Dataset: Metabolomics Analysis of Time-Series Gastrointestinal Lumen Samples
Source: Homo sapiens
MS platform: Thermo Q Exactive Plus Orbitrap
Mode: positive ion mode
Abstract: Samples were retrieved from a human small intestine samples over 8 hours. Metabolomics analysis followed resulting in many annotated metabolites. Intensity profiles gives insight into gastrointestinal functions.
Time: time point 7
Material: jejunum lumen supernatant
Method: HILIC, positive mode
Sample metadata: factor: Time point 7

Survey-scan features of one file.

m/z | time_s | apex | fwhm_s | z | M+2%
61.0400 | 193 | 1.4e6 | 13 | - | -
247.1336 | 193 | 4.0e5 | 5 | 1 | -
472.2550 | 193 | 3.4e5 | 5 | - | -
163.1332 | 194 | 1.0e6 | 10 | - | -
214.0332 | 194 | 5.8e5 | 7 | - | -
74.0966 | 194 | 1.9e6 | 2 | - | -
449.1791 | 194 | 2.2e5 | 5 | - | -
196.1603 | 195 | 2.0e5 | 3 | - | -
102.1280 | 195 | 1.5e6 | 6 | - | -
146.9807 | 195 | 1.8e6 | 6 | - | -
214.1486 | 196 | 5.7e5 | 7 | - | -
77.0388 | 197 | 1.6e6 | 16 | - | -
214.0351 | 197 | 5.6e5 | 3 | - | -
105.0450 | 197 | 2.0e5 | 34 | - | -
91.0694 | 198 | 1.5e6 | 2 | - | -
355.1737 | 198 | 4.6e5 | 12 | - | -
187.1081 | 198 | 2.3e5 | 5 | - | -
102.1280 | 198 | 1.4e6 | 2 | - | -
426.3585 | 198 | 1.9e5 | 4 | 1 | -
74.0966 | 198 | 1.9e6 | 3 | - | -
123.1000 | 198 | 8.7e5 | 20 | - | -
378.2496 | 198 | 4.0e5 | 6 | - | -
153.1278 | 198 | 3.2e5 | 7 | - | -
135.1171 | 198 | 5.8e5 | 12 | - | -
192.0693 | 198 | 5.5e5 | 7 | - | -
214.1023 | 199 | 1.0e6 | 49 | - | -
95.0494 | 199 | 4.0e5 | 18 | - | -
107.0858 | 199 | 2.1e5 | 12 | - | -
91.0694 | 200 | 2.0e6 | 1 | - | -
91.0695 | 200 | 2.0e6 | 3 | - | -
146.1179 | 200 | 5.9e5 | 5 | - | -
149.1367 | 200 | 3.5e5 | 6 | - | -
214.0320 | 201 | 5.9e5 | 8 | - | -
74.0966 | 201 | 1.8e6 | 2 | - | -
146.9807 | 202 | 1.6e6 | 5 | - | -
431.3853 | 202 | 6.0e5 | 9 | 1 | -
102.1280 | 202 | 1.3e6 | 2 | - | -
214.0356 | 203 | 3.7e5 | 3 | - | -
191.0709 | 203 | 2.6e5 | 7 | - | -
301.2857 | 203 | 1.1e6 | 4 | 1 | -
266.1029 | 203 | 4.9e5 | 8 | 1 | -
92.0371 | 203 | 3.0e5 | 3 | - | -
60.0447 | 204 | 8.1e5 | 3 | - | -
102.1280 | 204 | 1.3e6 | 2 | - | -
146.9807 | 206 | 1.5e6 | 1 | - | -
60.0447 | 206 | 9.5e5 | 2 | - | -
570.3110 | 206 | 3.0e5 | 8 | 1 | -
88.1123 | 207 | 9.2e5 | 3 | - | -
214.0359 | 207 | 3.9e5 | 2 | - | -
146.9807 | 208 | 1.3e6 | 1 | - | -
86.0602 | 208 | 2.2e5 | 6 | - | -
84.0639 | 209 | 3.2e5 | 89 | - | -
102.1280 | 209 | 1.3e6 | 3 | - | -
214.0333 | 209 | 5.9e5 | 3 | 1 | -
214.0675 | 209 | 2.1e5 | 2 | - | -
214.1504 | 210 | 4.2e5 | 2 | - | -
74.0966 | 210 | 1.8e6 | 6 | - | -
431.3929 | 210 | 1.3e6 | 5 | 1 | -
214.0298 | 210 | 4.1e5 | 1 | - | -
60.0447 | 210 | 8.8e5 | 5 | - | -
60.0447 | 211 | 8.5e5 | 1 | - | -
123.1001 | 211 | 7.3e5 | 2 | - | -
77.0387 | 212 | 1.7e6 | 4 | 1 | -
214.1478 | 213 | 6.0e5 | 10 | 1 | -
146.9807 | 214 | 1.2e6 | 3 | - | -
80.0496 | 214 | 2.7e5 | 73 | - | -
102.1280 | 214 | 1.4e6 | 5 | - | -
88.1123 | 214 | 9.0e5 | 4 | - | -
61.0400 | 214 | 6.9e5 | 11 | - | -
214.1440 | 214 | 4.1e5 | 3 | - | -
60.0447 | 215 | 8.2e5 | 4 | - | -
214.0316 | 215 | 5.5e5 | 1 | - | -
212.1036 | 215 | 5.0e5 | 7 | - | -
195.0768 | 215 | 2.0e5 | 5 | - | -
88.1123 | 216 | 8.5e5 | 1 | - | -
74.0966 | 217 | 1.7e6 | 5 | - | -
534.3471 | 217 | 2.2e5 | 13 | - | -
142.0041 | 217 | 1.9e5 | 9 | - | -
88.1123 | 217 | 8.1e5 | 2 | - | -
342.2648 | 217 | 3.2e5 | 5 | 1 | -
245.0960 | 217 | 2.2e5 | 7 | - | -
163.1333 | 218 | 1.1e6 | 28 | 1 | -
220.1185 | 218 | 7.9e5 | 5 | - | -
74.0966 | 219 | 1.8e6 | 3 | - | -
88.1123 | 219 | 9.0e5 | 2 | - | -
330.1192 | 219 | 2.3e5 | 21 | 1 | -
198.1773 | 220 | 2.2e5 | 4 | - | -
214.1445 | 220 | 4.5e5 | 3 | - | -
392.1198 | 220 | 4.5e5 | 13 | 1 | -
364.0883 | 220 | 4.0e5 | 13 | 1 | -
114.0916 | 220 | 4.6e5 | 126 | - | -
60.0447 | 220 | 8.3e5 | 9 | - | -
358.2960 | 220 | 6.7e5 | 5 | 1 | -
403.3623 | 221 | 1.5e6 | 6 | 1 | -
74.0966 | 222 | 1.8e6 | 2 | - | -
376.3342 | 222 | 5.6e5 | 6 | - | -
370.2963 | 222 | 2.0e5 | 7 | 1 | -
375.3307 | 223 | 2.3e6 | 6 | - | -
74.0966 | 223 | 1.7e6 | 1 | - | -
101.0793 | 223 | 6.1e5 | 13 | - | -
231.0848 | 223 | 4.2e5 | 5 | - | -
465.3335 | 223 | 3.1e5 | 12 | - | -
144.9826 | 225 | 2.4e6 | 15 | - | -
198.1774 | 225 | 2.3e5 | 7 | - | -
74.0966 | 225 | 1.6e6 | 2 | - | -
303.0720 | 225 | 2.3e5 | 21 | - | -
123.1001 | 226 | 8.2e5 | 13 | - | -
74.0966 | 226 | 1.7e6 | 4 | - | -
598.2511 | 226 | 2.2e5 | 8 | 1 | -
61.0400 | 226 | 6.4e5 | 9 | - | -
92.0371 | 227 | 3.7e5 | 1 | - | -
139.0505 | 227 | 4.0e5 | 2 | - | -
139.0506 | 229 | 7.3e5 | 2 | 1 | -
214.1447 | 230 | 4.6e5 | 4 | - | -
214.0298 | 230 | 4.0e5 | 2 | - | -
72.0810 | 230 | 1.9e5 | 10 | - | -
146.9807 | 230 | 1.0e6 | 4 | - | -
139.0506 | 230 | 7.4e5 | 3 | - | -
88.1123 | 231 | 9.0e5 | 7 | - | -
214.1487 | 232 | 5.9e5 | 8 | - | -
60.0447 | 233 | 7.7e5 | 3 | - | -
77.0387 | 234 | 1.4e6 | 2 | - | -
214.0338 | 234 | 5.5e5 | 3 | - | -
358.2961 | 234 | 4.4e5 | 7 | - | -
334.1869 | 234 | 2.7e5 | 11 | - | -
188.1075 | 234 | 1.9e5 | 7 | - | -
470.2889 | 234 | 2.0e6 | 15 | 1 | -
375.3307 | 234 | 2.0e6 | 6 | 1 | 4
450.3132 | 234 | 8.8e5 | 12 | - | -
479.3492 | 234 | 2.3e5 | 9 | - | -
895.6063 | 234 | 1.9e5 | 3 | - | -
214.0996 | 235 | 9.9e5 | 4 | - | -
495.3713 | 236 | 3.4e5 | 12 | - | -
598.2512 | 236 | 2.0e5 | 7 | - | -
74.0966 | 236 | 1.7e6 | 5 | - | -
88.1123 | 236 | 9.3e5 | 4 | - | -
231.1112 | 236 | 2.2e5 | 4 | - | -
214.1021 | 236 | 8.3e5 | 1 | - | -
149.0966 | 237 | 1.9e5 | 10 | - | -
214.0857 | 238 | 2.2e6 | 2 | - | -
146.9807 | 238 | 1.0e6 | 4 | - | -
60.0447 | 238 | 8.9e5 | 14 | - | -
432.2602 | 239 | 1.3e6 | 10 | - | -
387.2023 | 239 | 9.1e5 | 10 | 1 | -
88.1123 | 239 | 8.8e5 | 4 | - | -
89.0599 | 239 | 2.3e5 | 104 | - | -
225.1488 | 240 | 2.7e5 | 10 | - | -
214.1463 | 240 | 5.5e5 | 3 | - | -
409.1844 | 240 | 5.3e5 | 10 | 1 | -
433.2638 | 240 | 2.9e5 | 10 | - | -
95.0858 | 240 | 2.3e5 | 12 | - | -
198.1772 | 240 | 2.2e5 | 3 | - | -
163.1332 | 241 | 1.1e6 | 40 | - | -
214.0319 | 241 | 6.1e5 | 10 | - | -
214.1439 | 242 | 3.3e5 | 3 | - | -
356.2804 | 243 | 4.4e5 | 6 | - | -
484.3642 | 243 | 1.9e5 | 11 | - | -
61.0400 | 244 | 6.1e5 | 20 | - | -
74.0966 | 244 | 1.7e6 | 2 | - | -
77.0387 | 245 | 1.6e6 | 4 | - | -
74.0966 | 247 | 1.8e6 | 3 | - | -
102.1280 | 247 | 1.5e6 | 1 | - | -
118.0655 | 247 | 2.4e6 | 2 | - | -
214.1473 | 247 | 5.8e5 | 6 | - | -
142.0042 | 247 | 1.9e5 | 8 | - | -
146.9807 | 248 | 1.0e6 | 13 | - | -
214.1093 | 248 | 3.2e5 | 5 | - | -
102.1280 | 248 | 1.4e6 | 5 | - | -
88.1123 | 248 | 9.9e5 | 10 | - | -
101.0793 | 248 | 5.9e5 | 6 | - | -
77.0387 | 249 | 1.7e6 | 4 | - | -
214.1022 | 249 | 1.0e6 | 18 | 1 | -
214.1441 | 250 | 4.1e5 | 2 | - | -
135.1019 | 251 | 7.2e5 | 30 | - | -
124.0396 | 251 | 1.9e5 | 7 | - | -
74.0966 | 251 | 1.6e6 | 5 | - | -
214.0342 | 253 | 5.9e5 | 12 | - | -
74.0966 | 253 | 1.6e6 | 2 | - | -
79.0214 | 253 | 2.8e5 | 81 | - | -
61.0400 | 254 | 5.6e5 | 3 | - | -
101.0793 | 254 | 5.8e5 | 4 | - | -
198.1773 | 254 | 2.3e5 | 2 | - | -
301.1191 | 255 | 6.5e5 | 9 | - | -
74.0966 | 255 | 1.7e6 | 6 | - | -
60.0447 | 255 | 7.9e5 | 5 | - | -
342.2648 | 255 | 3.7e5 | 13 | - | -
109.0763 | 255 | 3.6e5 | 6 | - | -
88.1123 | 255 | 1.0e6 | 6 | - | -
146.9807 | 255 | 1.0e6 | 4 | - | -
257.1141 | 256 | 2.2e5 | 8 | - | -
168.1235 | 256 | 3.4e5 | 114 | - | -
108.0810 | 257 | 2.0e5 | 67 | - | -
60.0447 | 258 | 8.5e5 | 5 | - | -
61.0400 | 258 | 5.5e5 | 4 | - | -
314.2332 | 258 | 2.0e5 | 9 | - | -
118.0655 | 259 | 2.4e6 | 3 | - | -
77.0387 | 259 | 1.8e6 | 24 | - | -
88.1122 | 259 | 1.3e6 | 2 | 1 | -
214.1022 | 259 | 1.0e6 | 26 | - | -
214.1473 | 259 | 6.2e5 | 16 | - | -
105.0450 | 259 | 2.0e5 | 31 | - | -
214.0356 | 259 | 5.1e5 | 6 | - | -
95.0494 | 259 | 4.2e5 | 32 | - | -
273.2543 | 259 | 2.1e5 | 39 | - | -
61.0399 | 259 | 5.0e5 | 2 | - | -
156.1387 | 260 | 1.9e5 | 8 | - | -
431.3853 | 261 | 7.6e5 | 77 | - | -
196.1553 | 261 | 2.1e5 | 40 | - | -
284.1166 | 261 | 1.9e5 | 10 | - | -
102.1280 | 262 | 1.6e6 | 10 | - | -
74.0966 | 262 | 1.6e6 | 3 | - | -
88.1123 | 262 | 1.1e6 | 1 | - | -
406.1870 | 262 | 4.1e5 | 7 | - | -
432.3886 | 262 | 2.5e5 | 63 | - | -
88.1123 | 263 | 1.3e6 | 6 | - | -
60.0447 | 265 | 8.8e5 | 7 | - | -
61.0400 | 265 | 6.4e5 | 31 | - | -
146.9807 | 265 | 1.2e6 | 8 | - | -
74.0966 | 265 | 1.6e6 | 2 | - | -
360.1662 | 265 | 1.4e6 | 8 | 1 | -
74.0966 | 266 | 1.6e6 | 3 | - | -
388.1976 | 266 | 6.8e5 | 8 | - | -
365.1216 | 266 | 5.0e5 | 8 | 1 | -
100.1123 | 266 | 2.1e5 | 36 | - | -
74.0966 | 267 | 1.7e6 | 2 | - | -
302.2335 | 267 | 1.5e6 | 9 | 1 | -
137.0462 | 267 | 5.5e5 | 6 | - | -
114.0916 | 267 | 4.1e5 | 40 | - | -
214.0356 | 267 | 3.9e5 | 3 | - | -
214.1495 | 268 | 5.7e5 | 4 | - | -
230.1409 | 268 | 3.1e5 | 47 | - | -
72.0810 | 268 | 1.9e5 | 41 | - | -
328.2491 | 268 | 4.9e5 | 8 | 1 | -
88.1124 | 268 | 1.1e6 | 2 | - | -
102.1281 | 269 | 1.6e6 | 3 | - | -
484.3102 | 269 | 6.3e5 | 4 | 1 | -
214.1454 | 269 | 5.5e5 | 11 | - | -
529.3683 | 269 | 4.6e5 | 4 | 1 | -
286.1325 | 269 | 2.2e5 | 7 | - | -
74.0966 | 269 | 1.7e6 | 4 | - | -
466.2997 | 269 | 1.2e6 | 5 | 1 | -
501.3369 | 269 | 1.1e6 | 4 | 1 | -
237.0698 | 269 | 7.6e5 | 6 | - | -
80.1342 | 269 | 7.5e5 | 5 | - | -
506.2923 | 269 | 4.1e5 | 5 | 1 | -
111.0919 | 269 | 2.9e5 | 15 | - | -
245.0926 | 270 | 9.1e5 | 5 | 1 | -
80.1343 | 270 | 7.9e5 | 6 | - | -
214.0320 | 270 | 5.7e5 | 9 | - | -
197.0674 | 270 | 5.7e5 | 4 | - | -
170.0604 | 270 | 4.1e5 | 5 | - | -
239.1493 | 270 | 2.2e5 | 39 | - | -
338.2333 | 271 | 2.4e5 | 8 | - | -
102.1280 | 271 | 1.8e6 | 5 | - | -
311.0383 | 271 | 4.0e5 | 4 | - | -
151.0618 | 272 | 9.5e5 | 2 | - | -
146.9807 | 272 | 1.4e6 | 9 | - | -
334.1142 | 272 | 1.2e6 | 5 | 1 | -
192.1025 | 272 | 2.3e5 | 4 | - | -
473.3078 | 273 | 3.1e5 | 7 | 1 | -
148.0607 | 273 | 2.3e5 | 7 | - | -
386.2911 | 274 | 1.4e6 | 7 | 1 | -
283.1042 | 274 | 1.1e6 | 5 | 1 | -
314.2333 | 274 | 8.2e5 | 7 | 1 | -
151.0618 | 274 | 1.5e6 | 4 | 1 | -
102.1280 | 275 | 1.8e6 | 3 | - | -
60.0447 | 275 | 9.0e5 | 9 | - | -
414.3012 | 275 | 2.1e6 | 6 | 1 | -
472.3045 | 275 | 1.2e6 | 7 | - | -
508.3757 | 275 | 2.2e5 | 5 | - | -
453.3446 | 276 | 2.4e6 | 11 | 1 | 5
74.0966 | 276 | 1.7e6 | 9 | - | -
484.3644 | 276 | 3.6e5 | 16 | - | -
494.3484 | 277 | 5.9e5 | 4 | 1 | -
285.1243 | 277 | 5.0e5 | 7 | - | -
301.1191 | 277 | 4.8e5 | 9 | 1 | -
383.4005 | 277 | 4.0e5 | 7 | - | -
284.1165 | 277 | 2.1e5 | 6 | - | -
102.1280 | 278 | 1.9e6 | 4 | - | -
466.2997 | 278 | 1.2e6 | 3 | 1 | -
501.3368 | 278 | 1.1e6 | 3 | 1 | -
184.0643 | 278 | 9.8e5 | 4 | - | -
484.3102 | 278 | 6.6e5 | 3 | 1 | -
506.2922 | 278 | 4.2e5 | 3 | 1 | -
529.3683 | 278 | 3.6e5 | 3 | 1 | -
303.1347 | 278 | 2.6e5 | 6 | - | -
387.2152 | 278 | 2.6e5 | 3 | - | -
539.4069 | 278 | 2.4e5 | 5 | 1 | -
420.2518 | 278 | 2.3e5 | 3 | - | -
287.1399 | 278 | 2.3e5 | 7 | 1 | -
310.1868 | 278 | 3.0e5 | 7 | - | -
384.2753 | 278 | 2.1e5 | 7 | - | -
123.1000 | 279 | 1.0e6 | 42 | 1 | -
60.0447 | 279 | 8.6e5 | 3 | - | -
101.0793 | 279 | 6.0e5 | 24 | - | -
206.1029 | 279 | 2.5e5 | 5 | - | -
300.2178 | 279 | 4.4e5 | 7 | 1 | -
125.0712 | 279 | 2.1e5 | 35 | - | -
130.0866 | 279 | 1.9e5 | 4 | - | -
356.2439 | 280 | 3.2e5 | 6 | 1 | -
146.9807 | 280 | 1.4e6 | 5 | - | -
205.0435 | 280 | 5.4e5 | 8 | - | -
206.0516 | 281 | 6.9e5 | 11 | - | -
214.0299 | 281 | 4.7e5 | 5 | - | -
60.0447 | 281 | 8.3e5 | 2 | - | -
214.1488 | 281 | 6.1e5 | 8 | - | -
247.0796 | 282 | 2.2e5 | 5 | - | -
193.0868 | 282 | 1.9e5 | 5 | - | -
390.1770 | 282 | 3.0e5 | 5 | 1 | -
418.2081 | 282 | 2.3e5 | 5 | - | -
223.0545 | 282 | 1.9e5 | 8 | - | -
88.1123 | 282 | 1.3e6 | 7 | - | -
214.1449 | 282 | 5.5e5 | 3 | - | -
102.1280 | 283 | 1.9e6 | 4 | - | -
163.1332 | 283 | 1.1e6 | 16 | - | -
225.0698 | 283 | 7.3e5 | 7 | 1 | -
501.1016 | 283 | 6.3e5 | 9 | 1 | -
270.1278 | 283 | 2.7e5 | 9 | - | -
479.1196 | 284 | 1.8e6 | 10 | 1 | 6
77.0388 | 284 | 1.6e6 | 10 | - | -
289.0927 | 284 | 3.9e5 | 4 | - | -
317.0664 | 284 | 3.7e5 | 9 | 1 | -
290.2696 | 284 | 1.9e5 | 19 | - | -
214.0338 | 284 | 6.6e5 | 7 | - | -
124.0872 | 285 | 4.5e5 | 17 | - | -
434.2034 | 285 | 3.1e5 | 5 | - | -
411.1272 | 285 | 2.4e5 | 5 | - | -
94.0654 | 285 | 1.6e6 | 1 | - | -
227.0919 | 285 | 5.7e5 | 5 | - | -
163.1333 | 287 | 1.1e6 | 4 | - | -
60.0447 | 287 | 9.3e5 | 3 | - | -
95.0687 | 287 | 2.4e5 | 4 | - | -
102.1280 | 287 | 2.1e6 | 14 | - | -
130.1594 | 287 | 2.6e5 | 29 | - | -
310.2021 | 288 | 8.6e5 | 5 | 1 | -
138.0917 | 288 | 2.6e5 | 91 | - | -
223.9886 | 288 | 2.0e5 | 16 | - | -
146.9807 | 288 | 1.5e6 | 31 | - | -
585.2717 | 288 | 3.6e5 | 4 | 1 | -
60.0641 | 288 | 3.0e5 | 14 | - | -
655.2782 | 288 | 2.8e5 | 4 | 1 | -
584.2644 | 289 | 2.1e5 | 3 | - | -
358.2597 | 289 | 1.3e6 | 5 | 1 | -
102.1281 | 290 | 2.0e6 | 4 | - | -
88.1123 | 290 | 1.5e6 | 11 | - | -
257.1139 | 290 | 1.1e6 | 4 | - | -
136.0622 | 290 | 7.7e5 | 4 | - | -
214.0303 | 290 | 5.1e5 | 4 | - | -
214.0711 | 290 | 2.9e5 | 7 | - | -
214.1127 | 290 | 2.0e5 | 7 | - | -
125.1076 | 290 | 1.9e5 | 34 | - | -
268.2642 | 290 | 1.3e6 | 3 | 1 | -
274.2749 | 291 | 5.4e5 | 18 | 1 | -
735.5896 | 291 | 4.9e5 | 2 | - | -
312.2177 | 292 | 2.2e5 | 3 | - | -
482.3678 | 292 | 2.0e5 | 1 | - | -
481.2191 | 293 | 3.2e5 | 4 | - | -
881.6266 | 293 | 2.5e5 | 5 | - | -
304.1753 | 293 | 2.6e5 | 3 | - | -
177.1280 | 293 | 2.3e5 | 5 | - | -
115.0545 | 294 | 5.9e5 | 4 | - | -
214.1448 | 294 | 5.5e5 | 7 | - | -
450.4904 | 294 | 4.3e5 | 5 | - | -
129.0701 | 294 | 4.1e5 | 3 | - | -
128.0623 | 294 | 5.2e5 | 4 | - | -
201.1643 | 294 | 5.2e5 | 4 | - | -
131.0859 | 294 | 4.8e5 | 4 | - | -
133.1015 | 294 | 4.0e5 | 4 | - | -
81.0700 | 294 | 3.4e5 | 4 | - | -
116.8374 | 294 | 3.0e5 | 5 | - | -
103.8261 | 294 | 2.9e5 | 5 | - | -
143.0859 | 294 | 2.9e5 | 3 | - | -
91.0544 | 294 | 2.0e6 | 5 | - | -
108.0780 | 294 | 1.5e6 | 5 | - | -
286.2748 | 294 | 1.5e6 | 2 | - | -
103.5731 | 294 | 1.5e6 | 5 | - | -
105.0701 | 294 | 1.4e6 | 5 | 1 | -
339.2691 | 294 | 1.1e6 | 5 | 1 | -
103.5753 | 294 | 9.2e5 | 5 | - | -
108.3265 | 294 | 7.1e5 | 5 | - | -
116.8348 | 294 | 5.6e5 | 5 | - | -
145.1015 | 294 | 5.5e5 | 5 | - | -
107.0858 | 294 | 5.4e5 | 3 | - | -
79.0544 | 294 | 4.2e5 | 4 | - | -
108.3288 | 294 | 4.2e5 | 5 | - | -
93.0701 | 294 | 4.1e5 | 4 | - | -
425.2405 | 294 | 3.8e5 | 5 | - | -
117.0701 | 294 | 3.6e5 | 5 | - | -
141.0702 | 294 | 3.0e5 | 2 | - | -
321.2584 | 294 | 2.9e5 | 4 | - | -
356.2441 | 294 | 2.7e5 | 3 | - | -
95.0494 | 295 | 6.5e5 | 23 | - | -
450.1478 | 295 | 5.7e5 | 5 | - | -
103.8240 | 295 | 4.6e5 | 5 | - | -
95.0858 | 295 | 4.1e5 | 2 | - | -
450.5054 | 295 | 3.7e5 | 4 | - | -
77.0387 | 295 | 1.9e6 | 14 | - | -
494.3599 | 295 | 9.9e5 | 12 | 1 | -
214.0340 | 295 | 6.6e5 | 9 | - | -
60.0447 | 296 | 1.2e6 | 10 | - | -
